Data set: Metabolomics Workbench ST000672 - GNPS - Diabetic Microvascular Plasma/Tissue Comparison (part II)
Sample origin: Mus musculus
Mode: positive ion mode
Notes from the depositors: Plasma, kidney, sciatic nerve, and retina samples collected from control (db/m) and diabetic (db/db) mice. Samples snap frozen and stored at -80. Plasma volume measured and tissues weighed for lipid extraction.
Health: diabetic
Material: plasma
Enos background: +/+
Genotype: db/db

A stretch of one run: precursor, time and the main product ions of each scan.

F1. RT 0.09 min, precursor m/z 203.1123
[60.0464,4]
[83.0004,100]
[98.9749,7]
[101.0086,60]
[101.9456,16]
[101.9552,9]
[101.9720,9]
[102.1317,6]
[128.9557,4]
[142.9716,11]
[143.0132,19]
[143.0557,75]
[161.0613,12]
[161.0980,2]
[161.9748,21]
[184.9748,8]
[203.1141,37]

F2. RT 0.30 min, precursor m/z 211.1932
[88.1087,100]
[91.0496,4]
[194.0714,4]

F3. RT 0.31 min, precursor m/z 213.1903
[84.0842,4]
[85.0389,5]
[88.1130,100]
[95.0870,3]
[102.1284,2]
[127.0801,2]
[127.0889,7]
[130.0842,2]
[149.0957,4]
[154.0857,2]
[167.0652,2]
[167.1374,2]
[171.1161,4]
[177.0905,4]
[195.0612,3]
[195.0803,3]
[195.1025,6]
[195.1369,5]
[196.0956,4]
[213.1909,20]

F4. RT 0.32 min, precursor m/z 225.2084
[60.0829,5]
[65.0453,4]
[88.1133,25]
[102.1283,100]
[105.0709,5]
[120.0822,22]
[137.0699,21]
[146.0636,4]
[148.0390,32]
[149.0648,5]
[162.0554,15]
[165.0646,29]
[165.0901,6]
[166.0488,36]
[166.0833,11]
[179.0737,5]
[179.1076,7]
[180.0658,6]
[183.0767,11]
[183.1140,4]
[190.0522,5]
[207.0416,4]
[207.0706,19]
[207.1017,12]
[207.1257,7]
[208.0618,15]
[208.0961,10]
[225.2109,26]

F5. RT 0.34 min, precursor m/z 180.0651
[69.0363,6]
[77.0377,42]
[80.9417,5]
[85.0243,5]
[105.0293,100]
[134.0558,3]
[138.8989,8]
[145.0414,2]
[162.0632,8]
[162.0737,9]

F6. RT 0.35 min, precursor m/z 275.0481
[62.9839,4]
[126.9738,2]
[135.0029,14]
[149.0182,100]
[161.0196,4]
[193.0189,3]
[193.0437,12]
[217.0807,2]
[275.0483,71]

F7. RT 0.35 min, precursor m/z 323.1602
[57.0726,19]
[80.9498,7]
[98.9196,10]
[104.9916,29]
[114.8907,12]
[149.0190,51]
[164.9904,16]
[180.9651,9]
[181.0212,7]
[182.9654,14]
[197.0024,7]
[203.0217,6]
[203.0579,11]
[218.9293,6]
[219.0584,8]
[239.1024,39]
[241.0401,12]
[241.0828,16]
[241.1022,8]
[249.1091,6]
[262.9809,100]
[263.0526,6]
[263.0775,12]
[263.1253,14]
[264.9332,13]
[265.0352,8]
[265.0565,14]
[305.1568,8]

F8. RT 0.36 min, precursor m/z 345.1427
[82.9436,2]
[98.9198,11]
[104.9928,23]
[136.9407,7]
[136.9735,2]
[150.9758,2]
[164.9916,28]
[180.9658,100]
[181.0232,18]
[199.0372,2]
[213.0532,5]
[219.0351,3]
[219.0600,3]
[225.0075,5]
[242.0903,3]
[246.9968,10]
[262.9257,34]
[262.9796,93]
[263.0311,8]
[263.0628,6]
[271.0926,15]
[284.9726,2]
[285.0503,3]
[285.0834,5]
[285.1337,3]
[328.0119,3]
[328.0836,8]
[328.1961,4]

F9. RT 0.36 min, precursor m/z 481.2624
[136.9398,11]
[149.0184,2]
[152.9709,3]
[164.9917,3]
[186.9971,3]
[191.0065,3]
[202.9664,3]
[218.9405,11]
[235.0345,2]
[284.9832,3]
[299.1144,3]
[300.9445,13]
[301.0728,3]
[315.0997,3]
[316.9206,6]
[316.9798,7]
[317.0383,7]
[317.0764,3]
[317.0963,16]
[383.0687,4]
[399.0380,6]
[399.0620,6]
[399.0789,4]
[399.1190,4]
[399.1439,2]
[399.1806,4]
[421.1075,4]
[481.2582,100]

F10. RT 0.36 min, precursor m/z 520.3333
[89.0586,11]
[120.9653,2]
[133.0837,12]
[177.1102,6]
[192.0408,2]
[225.1185,2]
[266.1704,3]
[273.1221,4]
[283.0839,3]
[294.1420,5]
[295.1038,3]
[299.1277,7]
[312.1181,6]
[315.0862,4]
[323.1074,3]
[340.1079,3]
[340.1235,3]
[356.0313,2]
[356.0745,6]
[356.1032,2]
[356.1311,8]
[438.1204,7]
[438.2017,5]
[438.2286,10]
[460.1110,5]
[503.3039,45]
[503.3314,4]
[520.3281,100]

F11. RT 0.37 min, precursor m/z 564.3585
[136.9407,12]
[218.9411,26]
[299.1245,9]
[300.1277,8]
[300.9415,22]
[301.9502,14]
[315.1153,10]
[316.9303,6]
[318.0960,19]
[332.0671,11]
[344.9784,7]
[355.1303,17]
[362.1158,13]
[383.1416,7]
[383.1776,18]
[399.1792,9]
[399.9169,7]
[400.0818,33]
[400.1873,9]
[465.9516,15]
[466.2362,15]
[482.0908,18]
[482.1447,8]
[504.0631,16]
[504.1238,12]
[504.1652,8]
[547.3193,32]
[564.3531,100]

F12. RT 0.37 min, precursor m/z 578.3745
[136.9400,23]
[202.9651,3]
[218.9414,21]
[234.9167,9]
[250.0246,2]
[284.9702,3]
[300.9464,21]
[315.0948,6]
[316.1044,12]
[316.9182,37]
[331.0702,9]
[332.0720,13]
[332.0975,2]
[382.9539,4]
[397.1134,3]
[398.9196,12]
[414.0715,13]
[414.8993,7]
[479.0931,2]
[480.1083,4]
[480.1781,4]
[480.9246,38]
[496.0679,4]
[496.8948,6]
[518.1187,4]
[561.2833,2]
[561.3439,2]
[578.3677,100]

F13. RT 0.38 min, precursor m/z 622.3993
[136.9388,4]
[180.9669,11]
[218.9435,4]
[262.9718,7]
[278.9491,7]
[294.8665,6]
[300.9509,4]
[315.0890,5]
[316.9215,6]
[331.0778,5]
[332.0730,4]
[344.9722,7]
[360.9529,19]
[375.9375,4]
[376.9321,9]
[398.9395,4]
[426.9748,8]
[442.1564,6]
[442.9024,5]
[442.9417,4]
[458.9260,6]
[524.2130,7]
[524.9557,23]
[540.9431,7]
[562.1378,9]
[562.2137,6]
[562.8326,7]
[622.3959,100]

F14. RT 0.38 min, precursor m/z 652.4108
[112.8946,19]
[136.9410,18]
[160.9028,14]
[180.9666,12]
[210.8745,20]
[218.9435,33]
[234.9156,28]
[276.8963,17]
[276.9104,12]
[292.0664,12]
[292.8744,89]
[300.9480,39]
[316.0528,12]
[331.0728,19]
[335.1131,13]
[397.1683,14]
[404.9525,14]
[456.8735,19]
[472.8596,46]
[554.1885,12]
[554.8356,27]
[554.8544,72]
[554.8753,12]
[554.9064,33]
[570.8402,27]
[617.2619,22]
[622.8747,26]
[652.4072,100]

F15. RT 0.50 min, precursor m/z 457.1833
[59.0640,28]
[88.1166,7]
[123.0434,5]
[137.0510,5]
[137.0609,5]
[139.0144,5]
[180.0468,6]
[180.0638,6]
[190.1735,6]
[194.0823,13]
[213.0560,10]
[253.0822,22]
[277.1476,15]
[295.1461,12]
[309.1752,8]
[327.1244,29]
[327.1411,8]
[335.1066,4]
[338.1662,17]
[383.1374,32]
[396.9910,9]
[440.2390,100]
[440.2797,10]

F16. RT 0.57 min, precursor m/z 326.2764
[59.0638,81]
[88.1136,100]
[99.0412,13]
[100.1130,18]
[102.1320,11]
[123.0775,14]
[132.1409,10]
[137.0572,14]
[149.0955,10]
[159.1101,13]
[163.1119,9]
[179.1074,16]
[189.0933,15]
[251.1587,11]
[253.1186,8]
[263.1439,11]
[263.1613,17]
[263.2132,11]
[273.1517,15]
[273.1887,17]
[281.1758,77]
[291.1964,24]
[291.2317,17]
[308.2222,17]
[309.1728,57]
[309.1931,14]
[309.2046,54]
[309.2218,45]

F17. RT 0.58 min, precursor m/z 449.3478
[59.0635,1]
[74.0982,10]
[88.1127,4]
[89.1180,1]
[291.1545,1]
[298.1306,1]
[330.2195,1]
[348.2134,1]
[376.2587,12]
[376.2849,1]
[389.1620,1]
[390.2473,1]
[414.2924,1]
[432.2257,3]
[449.3477,100]

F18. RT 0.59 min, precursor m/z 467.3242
[88.1155,6]
[200.1988,6]
[223.0820,2]
[288.1764,18]
[289.1592,8]
[337.1358,4]
[347.0945,7]
[348.2227,6]
[354.2191,3]
[372.2302,100]
[390.2456,15]
[390.2646,6]
[407.0233,3]
[407.0419,5]
[450.2716,3]
[450.2924,10]
[467.3289,41]

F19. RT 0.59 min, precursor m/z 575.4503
[59.0624,1]
[83.0836,1]
[88.1133,3]
[142.1589,22]
[200.1023,1]
[200.2016,20]
[200.2323,2]
[215.1174,1]
[269.1924,1]
[290.2016,1]
[293.1979,1]
[376.2599,22]
[445.2563,1]
[488.3035,1]
[558.1417,1]
[575.4516,100]

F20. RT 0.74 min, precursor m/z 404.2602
[88.1136,3]
[99.0833,2]
[147.1105,2]
[157.0837,2]
[175.0145,23]
[231.0730,4]
[231.0855,2]
[275.0644,3]
[331.1302,72]
[344.1886,5]
[376.2606,9]
[376.2907,4]
[386.2373,2]
[387.1940,100]
[387.2602,3]
[387.3112,2]
[404.2622,39]

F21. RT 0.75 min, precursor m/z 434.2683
[67.0600,2]
[88.0758,1]
[88.1128,62]
[97.0699,1]
[102.1262,1]
[119.0857,1]
[120.0899,4]
[157.0818,2]
[333.1967,2]
[351.2093,1]
[399.2347,1]
[416.2426,2]
[417.2102,5]
[417.2259,2]
[417.2462,3]
[434.2718,100]

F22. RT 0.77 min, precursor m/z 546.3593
[71.0866,1]
[83.0873,1]
[88.1127,17]
[99.0475,1]
[100.1123,1]
[102.1248,1]
[109.0653,1]
[123.1189,1]
[125.0654,1]
[132.1360,1]
[135.0848,2]
[153.0897,1]
[155.1029,1]
[155.1178,1]
[169.1331,1]
[309.2006,3]
[327.2055,2]
[405.2571,1]
[447.2705,4]
[459.2764,2]
[486.1344,2]
[486.1820,2]
[511.3313,2]
[528.2836,1]
[529.2816,3]
[529.2914,1]
[529.3190,2]
[546.3629,100]

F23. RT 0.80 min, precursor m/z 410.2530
[119.0843,3]
[208.1176,2]
[224.1404,2]
[225.1434,3]
[308.1958,6]
[309.2012,22]
[369.1447,4]
[375.2479,23]
[392.2610,2]
[393.2055,2]
[393.2579,100]
[410.2495,14]

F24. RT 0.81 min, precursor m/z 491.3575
[59.0637,3]
[88.1151,2]
[100.1148,4]
[139.1117,1]
[143.1520,4]
[207.1183,2]
[224.1441,5]
[308.1957,30]
[371.2251,2]
[374.2466,21]
[392.2554,69]
[404.2469,2]
[431.1117,3]
[431.1337,2]
[491.3595,100]

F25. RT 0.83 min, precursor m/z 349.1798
[91.0555,15]
[105.0334,37]
[119.0870,56]
[128.0676,9]
[131.0831,7]
[141.0738,8]
[153.0567,18]
[165.0851,11]
[199.0778,7]
[200.0758,11]
[207.1446,12]
[213.0919,12]
[216.0965,7]
[231.1009,22]
[231.1180,7]
[233.1318,12]
[249.1258,41]
[253.9686,10]
[254.0001,10]
[277.0923,8]
[277.1231,100]
[285.1646,12]
[291.1352,33]
[296.9285,8]
[314.2072,23]
[321.1806,9]
[331.1816,27]
[331.9424,12]

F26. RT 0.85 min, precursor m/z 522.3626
[88.1109,2]
[99.0465,1]
[102.1293,33]
[325.1222,4]
[346.2848,3]
[393.0802,5]
[449.1415,1]
[462.1413,4]
[479.2086,4]
[504.4161,1]
[522.3629,100]

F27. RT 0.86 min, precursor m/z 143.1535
[58.0710,1]
[59.0634,11]
[60.0842,1]
[84.0822,6]
[101.1094,11]
[102.0937,1]
[125.1095,1]
[143.1554,100]

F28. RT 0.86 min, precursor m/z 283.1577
[69.0708,3]
[102.9657,18]
[102.9712,12]
[114.9618,21]
[121.0989,9]
[123.1116,7]
[129.0896,7]
[137.0974,5]
[162.9918,16]
[163.0291,23]
[164.9980,3]
[169.1116,3]
[180.0791,6]
[181.0587,8]
[183.0974,11]
[203.0838,12]
[207.1102,6]
[210.1151,6]
[223.0459,6]
[223.1354,9]
[223.1470,3]
[223.1650,3]
[227.0880,6]
[250.1249,10]
[263.1398,24]
[265.1484,100]
[265.2202,14]
[283.1553,96]

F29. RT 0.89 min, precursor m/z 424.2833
[59.0612,3]
[59.0694,4]
[71.0840,13]
[88.0846,15]
[88.1136,87]
[100.1206,5]
[119.0882,8]
[131.0890,2]
[133.0858,6]
[149.1259,2]
[155.0841,2]
[177.1083,5]
[201.1125,7]
[239.1516,70]
[240.1447,11]
[247.0972,14]
[255.1691,6]
[289.1050,39]
[320.1598,3]
[325.2815,3]
[325.2968,3]
[388.3322,7]
[389.2061,7]
[407.2136,7]
[407.2307,18]
[407.2749,11]
[407.3293,33]
[424.2826,100]

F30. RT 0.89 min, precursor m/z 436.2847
[83.0848,2]
[88.0822,2]
[88.1134,60]
[100.1142,10]
[326.9612,2]
[332.1625,2]
[401.2968,1]
[419.2320,3]
[419.3245,2]
[436.2838,100]

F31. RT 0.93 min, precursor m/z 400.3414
[88.1132,100]
[100.1109,11]
[102.1301,6]
[107.0822,8]
[133.0845,7]
[177.1103,5]
[195.1333,5]
[199.0714,7]
[239.1324,88]
[271.1537,10]
[280.1595,17]
[298.1705,5]
[299.1388,5]
[299.1586,16]
[299.1806,13]
[300.1564,12]
[322.2069,5]
[337.2442,10]
[340.1470,7]
[340.1778,8]
[340.2043,13]
[340.2316,5]
[359.1747,5]
[365.2761,7]
[383.2314,26]
[383.2758,42]
[383.2922,9]
[383.3284,21]

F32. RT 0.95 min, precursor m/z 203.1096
[77.0344,12]
[82.9965,48]
[101.0087,33]
[101.9505,7]
[119.0209,43]
[128.0643,15]
[133.0994,31]
[143.0158,24]
[143.0599,87]
[146.0761,60]
[161.0935,100]
[175.1068,26]
[186.1165,54]

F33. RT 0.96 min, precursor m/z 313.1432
[59.0634,10]
[65.0406,12]
[73.0507,4]
[81.0711,3]
[91.0555,100]
[97.0990,2]
[149.0217,99]
[155.1094,7]
[187.1105,8]
[205.0866,49]
[229.0956,4]
[239.0695,5]
[294.8719,3]
[295.2265,8]
[295.2569,10]
[296.2003,10]
[296.2513,5]

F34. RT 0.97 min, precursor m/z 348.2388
[57.0347,5]
[79.0562,6]
[81.0686,4]
[85.0671,12]
[86.0736,6]
[88.1156,6]
[91.0583,19]
[95.0847,13]
[97.0669,21]
[97.1057,7]
[98.9827,35]
[99.0366,4]
[113.0612,27]
[114.0665,11]
[131.0678,19]
[136.1108,10]
[174.9957,12]
[176.9894,39]
[211.2005,13]
[240.2625,17]
[252.9765,11]
[252.9976,34]
[290.1551,11]
[313.2333,8]
[331.0031,100]
[331.0244,18]
[331.1930,24]
[331.2478,24]

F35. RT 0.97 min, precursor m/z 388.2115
[87.0467,5]
[88.1115,18]
[102.1292,11]
[121.1065,12]
[123.1153,7]
[126.0241,5]
[129.0520,6]
[129.0758,9]
[141.0829,6]
[155.1085,6]
[157.0905,6]
[163.0780,15]
[175.0148,21]
[189.1606,4]
[193.1551,5]
[229.0647,7]
[262.1670,11]
[286.9663,8]
[315.1436,67]
[328.0654,6]
[329.1836,6]
[353.2695,26]
[371.1908,76]
[371.2062,44]
[371.2483,23]
[371.2794,19]
[371.3191,44]
[388.2165,100]

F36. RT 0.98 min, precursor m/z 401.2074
[59.0631,100]
[88.1125,28]
[132.9252,5]
[214.9491,3]
[255.1744,3]
[257.9551,3]
[296.9563,25]
[296.9685,27]
[341.0561,12]
[341.0901,16]
[341.2007,16]
[384.2594,17]
[384.2870,17]

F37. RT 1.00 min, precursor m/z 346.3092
[71.0502,3]
[85.1030,4]
[88.1110,5]
[91.0557,5]
[98.9842,52]
[101.0602,4]
[109.1042,3]
[119.0837,4]
[159.1141,6]
[174.9935,19]
[176.9939,11]
[211.2051,27]
[213.0088,4]
[250.9971,22]
[252.9947,27]
[273.1841,5]
[302.0288,4]
[311.1789,6]
[311.2500,4]
[329.0050,100]
[329.0843,10]
[329.1048,11]
[329.1688,7]
[329.1900,6]
[329.2185,5]
[329.2370,25]
[329.2905,4]
[346.3106,64]

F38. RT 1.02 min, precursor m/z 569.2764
[59.0627,7]
[104.1090,1]
[124.9981,1]
[184.0730,13]
[185.0736,4]
[509.0903,1]
[509.3672,1]
[569.2733,100]

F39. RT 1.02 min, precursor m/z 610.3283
[100.1128,8]
[119.0875,1]
[184.0740,18]
[215.0540,2]
[266.9956,2]
[355.0720,5]
[393.1464,7]
[433.1891,1]
[433.2023,1]
[511.2209,55]
[550.2037,1]
[610.3281,100]

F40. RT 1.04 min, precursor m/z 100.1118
[53.0414,5]
[55.0575,100]
[83.0876,77]
[100.1142,77]

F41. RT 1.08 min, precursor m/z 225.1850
[69.0712,8]
[79.0567,21]
[98.9804,13]
[109.1029,15]
[124.0630,14]
[125.0901,14]
[137.1322,22]
[141.0562,23]
[168.1015,12]
[181.0850,13]
[183.1150,24]
[197.0883,9]
[207.1414,5]
[210.1239,5]
[225.1840,100]

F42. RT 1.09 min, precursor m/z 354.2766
[88.1131,100]
[119.0869,4]
[135.0823,3]
[143.0871,6]
[185.0924,3]
[294.1143,2]
[319.1739,2]
[337.1785,19]
[337.2736,14]
[354.2776,53]

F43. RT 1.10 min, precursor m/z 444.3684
[88.1136,21]
[89.0584,4]
[99.0794,8]
[100.1152,15]
[102.1262,12]
[119.0903,4]
[121.0647,15]
[133.0847,3]
[133.1018,5]
[137.0968,5]
[157.0879,3]
[165.0875,7]
[209.1155,10]
[277.2084,4]
[277.2222,9]
[315.1789,73]
[324.1810,5]
[347.3163,5]
[384.1986,5]
[390.9771,8]
[391.3219,11]
[399.2359,4]
[399.2675,3]
[409.3064,11]
[409.3307,8]
[427.2689,3]
[427.2997,100]
[427.3277,14]

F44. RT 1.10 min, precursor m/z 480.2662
[59.0660,3]
[88.1134,38]
[100.1105,1]
[183.1363,2]
[339.2776,15]
[480.2658,100]

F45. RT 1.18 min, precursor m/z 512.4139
[71.0876,2]
[86.0988,2]
[88.1096,8]
[89.0569,2]
[89.0659,1]
[100.1128,1]
[104.1049,4]
[104.1147,2]
[119.0836,3]
[124.9954,4]
[133.0828,7]
[133.0964,4]
[177.1109,17]
[184.0721,28]
[283.1726,5]
[327.1961,14]
[327.2059,31]
[327.2918,5]
[425.3111,5]
[494.3191,18]
[495.2011,1]
[495.2169,8]
[495.3833,18]
[512.4197,100]

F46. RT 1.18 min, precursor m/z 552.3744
[104.1086,5]
[184.0718,18]
[476.3116,9]
[476.3307,3]
[476.3398,2]
[494.3226,100]
[552.3711,20]

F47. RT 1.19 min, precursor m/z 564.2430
[184.0747,3]
[367.1909,12]
[461.2030,12]
[503.1835,100]
[506.3161,2]
[564.2415,45]

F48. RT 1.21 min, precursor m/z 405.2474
[57.0734,4]
[190.1109,2]
[207.1344,3]
[220.1030,1]
[234.1260,2]
[237.1375,2]
[259.1385,1]
[291.1936,14]
[291.2183,2]
[303.1818,45]
[318.1851,3]
[321.1942,2]
[345.2033,1]
[375.2525,52]
[405.2495,100]

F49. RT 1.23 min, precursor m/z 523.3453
[86.0969,1]
[87.0993,1]
[104.1099,1]
[105.1113,2]
[124.9975,1]
[127.0026,1]
[184.0728,13]
[185.0762,10]
[186.0774,13]
[187.0835,2]
[337.2817,1]
[505.3260,3]
[505.3551,1]
[520.3530,1]
[521.6873,2]
[523.3471,100]

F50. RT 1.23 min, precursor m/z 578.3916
[184.0735,28]
[502.3304,5]
[520.3397,100]
[578.3907,14]

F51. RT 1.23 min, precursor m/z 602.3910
[184.0733,20]
[526.3284,4]
[542.3090,2]
[544.3389,100]
[602.3906,18]
